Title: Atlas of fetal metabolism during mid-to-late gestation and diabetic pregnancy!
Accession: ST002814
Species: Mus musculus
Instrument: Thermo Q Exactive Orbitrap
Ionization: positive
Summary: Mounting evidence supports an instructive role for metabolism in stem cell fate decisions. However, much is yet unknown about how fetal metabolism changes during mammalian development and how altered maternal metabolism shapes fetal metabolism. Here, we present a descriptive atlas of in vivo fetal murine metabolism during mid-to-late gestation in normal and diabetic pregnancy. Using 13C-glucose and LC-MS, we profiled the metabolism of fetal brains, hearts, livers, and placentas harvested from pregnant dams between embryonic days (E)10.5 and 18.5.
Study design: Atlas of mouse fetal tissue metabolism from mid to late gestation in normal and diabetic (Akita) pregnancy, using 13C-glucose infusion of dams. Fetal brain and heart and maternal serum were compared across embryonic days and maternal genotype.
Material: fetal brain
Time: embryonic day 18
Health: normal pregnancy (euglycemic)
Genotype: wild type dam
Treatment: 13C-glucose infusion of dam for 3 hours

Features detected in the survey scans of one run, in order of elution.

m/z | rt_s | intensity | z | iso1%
448.0835 | 323 | 2.8e4 | - | -
212.0688 | 323 | 2.8e4 | - | -
152.0370 | 323 | 2.4e4 | - | -
347.1544 | 323 | 2.3e4 | - | -
391.1802 | 323 | 2.1e4 | - | -
104.0819 | 323 | 2.0e4 | - | -
348.0652 | 323 | 2.0e4 | - | -
187.0570 | 323 | 1.9e4 | - | -
478.1621 | 323 | 1.8e4 | - | -
215.1017 | 323 | 1.6e4 | - | -
288.0553 | 323 | 1.4e4 | - | -
189.1478 | 323 | 1.2e4 | - | -
212.1291 | 326 | 1.4e5 | - | -
212.0859 | 326 | 1.2e5 | - | -
212.1040 | 326 | 1.1e5 | - | -
118.0522 | 326 | 1.0e5 | - | -
318.1297 | 326 | 8.0e4 | - | -
130.0689 | 326 | 7.8e4 | - | -
212.1109 | 326 | 6.3e4 | - | -
244.0497 | 326 | 4.2e4 | - | -
244.1349 | 326 | 3.6e4 | - | -
238.0733 | 326 | 3.2e4 | - | -
247.1277 | 326 | 2.1e4 | - | -
113.0474 | 326 | 1.8e4 | - | -
312.1637 | 326 | 1.7e4 | - | -
227.0687 | 326 | 1.7e4 | - | -
227.2108 | 326 | 1.3e4 | - | -
212.0834 | 329 | 1.3e5 | - | -
118.0825 | 329 | 1.1e5 | - | -
244.0787 | 329 | 1.1e5 | - | -
282.0472 | 329 | 7.5e4 | - | -
330.1295 | 329 | 4.6e4 | - | -
177.0862 | 329 | 4.1e4 | - | -
398.1646 | 329 | 4.1e4 | - | -
334.1743 | 329 | 3.9e4 | - | -
339.1745 | 329 | 3.8e4 | - | -
164.0732 | 329 | 3.7e4 | - | -
182.1016 | 329 | 3.6e4 | - | -
252.0853 | 329 | 3.1e4 | - | -
509.1579 | 329 | 3.0e4 | - | -
